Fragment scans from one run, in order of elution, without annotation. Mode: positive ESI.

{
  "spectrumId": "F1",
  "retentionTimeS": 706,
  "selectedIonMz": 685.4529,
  "mz_array": [80.9457,123.0390,175.0339,295.1487,351.1726,683.6171],
  "intensity_array": [0.84,1.00,0.44,0.44,0.49,0.54]
}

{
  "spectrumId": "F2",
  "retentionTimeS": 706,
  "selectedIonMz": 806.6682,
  "mz_array": [179.0657,181.0756,264.2664,343.0741,612.6110],
  "intensity_array": [1.00,0.79,0.92,0.81,0.85]
}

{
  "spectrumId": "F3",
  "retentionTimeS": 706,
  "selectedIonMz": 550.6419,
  "mz_array": [137.0566,145.0247,179.0688,266.2809,315.1872,329.1713,355.0714,396.9765,473.3951,547.3461,548.3375],
  "intensity_array": [1.00,0.45,0.74,0.60,0.41,0.53,0.43,0.42,0.69,0.51,0.51]
}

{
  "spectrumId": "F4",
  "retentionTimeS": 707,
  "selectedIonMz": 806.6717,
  "mz_array": [107.9665,261.0732,377.1847,437.2123],
  "intensity_array": [0.91,0.85,1.00,0.97]
}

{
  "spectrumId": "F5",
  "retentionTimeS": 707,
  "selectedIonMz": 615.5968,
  "mz_array": [158.9592,226.9498,341.0281],
  "intensity_array": [0.78,1.00,0.69]
}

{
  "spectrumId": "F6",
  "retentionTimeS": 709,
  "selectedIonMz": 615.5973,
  "mz_array": [119.0065,209.0767,223.0927,613.3486],
  "intensity_array": [0.73,1.00,0.86,0.78]
}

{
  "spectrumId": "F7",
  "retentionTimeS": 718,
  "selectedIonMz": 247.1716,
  "mz_array": [66.0330,83.0597,91.0539,107.0593,124.0849,148.0835,165.1126,172.1103],
  "intensity_array": [0.05,0.06,0.05,0.13,1.00,0.14,0.07,0.04]
}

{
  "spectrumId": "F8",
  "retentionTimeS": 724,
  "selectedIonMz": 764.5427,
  "mz_array": [184.0733,216.9225,226.9500,352.9003,623.5036,624.5081,625.5085,709.5118,761.5865],
  "intensity_array": [0.12,0.06,0.14,0.05,1.00,0.28,0.05,0.04,0.04]
}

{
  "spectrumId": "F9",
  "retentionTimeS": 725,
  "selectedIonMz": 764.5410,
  "mz_array": [184.0709,216.9242,239.2367,313.2696,354.2807,623.5062,624.5086,625.5054],
  "intensity_array": [0.16,0.05,0.06,0.05,0.05,1.00,0.30,0.08]
}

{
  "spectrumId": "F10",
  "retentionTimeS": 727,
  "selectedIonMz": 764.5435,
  "mz_array": [184.0724,200.9492,216.9193,226.9491,240.2369,313.2711,354.2775,623.5039,624.5059,625.5114],
  "intensity_array": [0.22,0.05,0.14,0.14,0.06,0.11,0.04,1.00,0.62,0.13]
}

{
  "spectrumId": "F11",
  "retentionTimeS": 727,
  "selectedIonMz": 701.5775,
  "mz_array": [158.9625,184.0712,185.0749,226.9493,362.9261,430.9126],
  "intensity_array": [0.09,1.00,0.11,0.44,0.14,0.08]
}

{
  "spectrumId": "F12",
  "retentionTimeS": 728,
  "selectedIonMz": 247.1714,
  "mz_array": [83.0593,107.0589,124.0856,125.0879,148.0856],
  "intensity_array": [0.09,0.10,1.00,0.06,0.14]
}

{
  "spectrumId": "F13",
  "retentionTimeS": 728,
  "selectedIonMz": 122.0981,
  "mz_array": [65.0380,66.0466,77.0382,79.0532,80.0506,92.0483,105.0443,106.0633,107.0702,120.0791,122.0941],
  "intensity_array": [0.06,0.05,0.31,0.49,0.06,0.08,0.11,1.00,0.49,0.46,0.52]
}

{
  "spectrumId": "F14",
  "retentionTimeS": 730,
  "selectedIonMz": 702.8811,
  "mz_array": [158.9629,184.0720,226.9502,227.9525,294.9385,362.9265,430.9140],
  "intensity_array": [0.21,0.36,1.00,0.06,0.04,0.21,0.13]
}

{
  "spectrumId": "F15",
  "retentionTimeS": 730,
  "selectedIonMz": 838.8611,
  "mz_array": [86.0956,90.9765,146.9823,158.9621,184.0722,216.9210,218.9146,226.9505,227.9551,243.9409,282.9005,294.9349,306.8914,362.9266,363.9307,378.9037,430.9121,432.9206,472.8992,498.8997,566.8827,634.8173,651.5834,652.6020,653.6096,654.6133,655.6102,775.5965,776.5956,777.5971,778.6073,779.6123,780.6206,834.6635,835.6692,836.6725],
  "intensity_array": [0.14,0.12,0.12,0.12,0.33,0.07,0.06,0.62,0.05,0.06,0.08,0.14,0.07,0.51,0.05,0.07,0.59,0.05,0.06,0.12,0.06,0.05,0.04,0.68,0.29,0.16,0.17,0.08,0.78,0.61,0.65,0.11,0.08,0.09,1.00,0.62]
}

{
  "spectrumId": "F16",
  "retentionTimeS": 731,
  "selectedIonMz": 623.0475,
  "mz_array": [248.9814,289.9411,331.9525,352.9615,371.9636,393.9696,413.9798,415.9714,416.9566,455.9848,476.0036,477.9854,540.0073,541.0035,558.0150],
  "intensity_array": [0.05,0.05,0.07,0.05,0.05,0.18,0.08,0.18,0.06,0.11,0.17,0.28,1.00,0.15,0.31]
}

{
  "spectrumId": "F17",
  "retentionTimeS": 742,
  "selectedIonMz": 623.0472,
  "mz_array": [269.9366,289.9418,291.9384,331.9534,351.9605,393.9711,413.9739,415.9727,455.9884,457.9831,475.9923,477.9890,478.9887,540.0055,541.0060,558.0164],
  "intensity_array": [0.05,0.06,0.05,0.10,0.05,0.16,0.15,0.14,0.15,0.07,0.20,0.41,0.05,1.00,0.12,0.36]
}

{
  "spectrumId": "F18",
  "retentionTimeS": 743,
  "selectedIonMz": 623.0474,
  "mz_array": [331.9532,351.9576,393.9692,413.9785,415.9716,455.9836,475.9925,477.9887,478.9813,540.0064,541.0087,558.0168],
  "intensity_array": [0.09,0.07,0.15,0.11,0.15,0.11,0.20,0.37,0.04,1.00,0.11,0.27]
}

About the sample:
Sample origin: Homo sapiens
MS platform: maXis
Preparation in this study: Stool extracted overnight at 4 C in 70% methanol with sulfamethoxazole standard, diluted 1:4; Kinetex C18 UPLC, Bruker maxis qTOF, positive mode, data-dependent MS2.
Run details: clinical group: inflammatory bowel disease; material: blood serum
Title: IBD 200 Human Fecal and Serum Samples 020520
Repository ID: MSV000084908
